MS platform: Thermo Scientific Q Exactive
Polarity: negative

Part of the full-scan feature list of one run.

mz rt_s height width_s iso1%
136.016 193 1.8e4 8 -
128.071 193 1.7e4 3 -
155.063 193 2.5e4 35 -
128.045 193 1.9e4 4 -
417.056 194 7.4e4 4 -
326.110 194 6.9e4 41 -
127.001 194 5.0e4 60 -
118.976 194 4.3e4 4 -
292.016 194 2.5e4 5 -
122.036 194 2.4e4 7 -
124.004 194 2.2e4 8 -
376.906 194 1.6e4 1 -
140.964 194 6.0e4 8 -
149.055 194 2.9e4 19 -
86.996 194 2.6e4 27 -
202.026 194 2.2e4 3 -
310.877 194 2.2e4 10 -
129.005 194 6.2e4 20 -
390.050 194 3.2e4 11 -
99.028 194 2.1e4 3 -
165.078 194 2.1e4 6 -
140.035 194 1.8e4 5 -
345.015 194 1.8e4 4 -
88.015 195 4.5e4 21 -
191.019 195 1.9e4 7 -
298.060 195 1.9e4 6 -
169.123 195 1.9e4 48 -
161.045 195 1.8e4 3 -
212.067 195 1.6e4 3 -
272.921 195 2.4e4 3 -
297.134 195 1.8e4 5 -
398.123 195 1.7e4 7 -
83.036 195 1.8e4 11 -
181.053 195 1.8e4 6 -
221.066 196 3.6e4 8 -
135.031 196 3.4e4 27 -
390.043 196 2.5e4 3 -
286.916 196 2.3e4 16 -
183.983 196 1.9e4 7 -
138.031 197 1.6e4 4 -
141.071 197 5.3e4 2 -
122.024 197 4.6e4 6 -
165.030 197 1.8e4 6 -
98.967 197 1.8e4 2 -
96.020 197 4.8e4 22 -
145.970 197 3.0e4 20 -
269.212 197 1.6e4 3 -
115.051 198 1.8e4 3 -
88.040 198 1.8e4 2 -
417.587 198 5.7e4 8 32
249.955 198 2.7e4 27 -
131.035 198 1.9e4 32 -
181.042 198 1.8e4 6 -
173.025 198 2.2e4 29 -
196.072 198 1.6e4 6 -
74.024 199 4.3e4 5 -
223.002 199 3.4e4 38 -
144.020 199 3.3e4 71 -
146.908 199 1.7e4 4 -
215.061 199 1.7e4 2 -
136.051 199 1.6e4 3 -
126.859 199 2.5e4 47 -
71.025 199 2.7e4 18 -
340.924 199 2.1e4 24 -
111.947 199 1.7e4 8 -
157.024 199 1.5e4 1 -
94.951 200 5.1e4 10 -
212.067 200 1.9e4 5 -
90.985 200 1.6e4 13 -
72.009 200 8.1e4 308 -
254.961 200 6.8e4 39 -
154.940 200 2.5e4 28 -
95.036 200 2.4e4 10 -
683.582 200 2.3e4 14 -
395.148 200 1.7e4 4 -
122.024 200 3.6e4 2 -
128.071 200 1.9e4 11 -
207.945 201 3.1e4 27 -
116.079 201 2.5e4 51 -
225.149 201 2.0e4 7 -
256.960 201 1.6e4 2 -
246.963 201 1.6e4 3 -
156.944 201 3.5e4 35 -
213.149 201 1.8e4 10 -
196.983 201 1.6e4 12 -
110.993 201 1.6e4 17 -
101.035 202 3.1e4 27 -
109.995 202 2.3e4 28 -
159.102 202 1.6e4 7 -
101.981 202 5.1e4 57 -
93.020 202 3.5e4 26 -
153.030 202 1.9e4 3 -
473.384 202 1.6e4 8 -
180.991 202 2.2e4 22 -
222.030 203 1.8e4 4 -
129.030 203 1.6e4 7 -
201.020 203 9.8e4 42 -
182.988 203 4.9e4 27 -
94.951 203 4.4e4 1 -
118.976 203 4.2e4 1 -
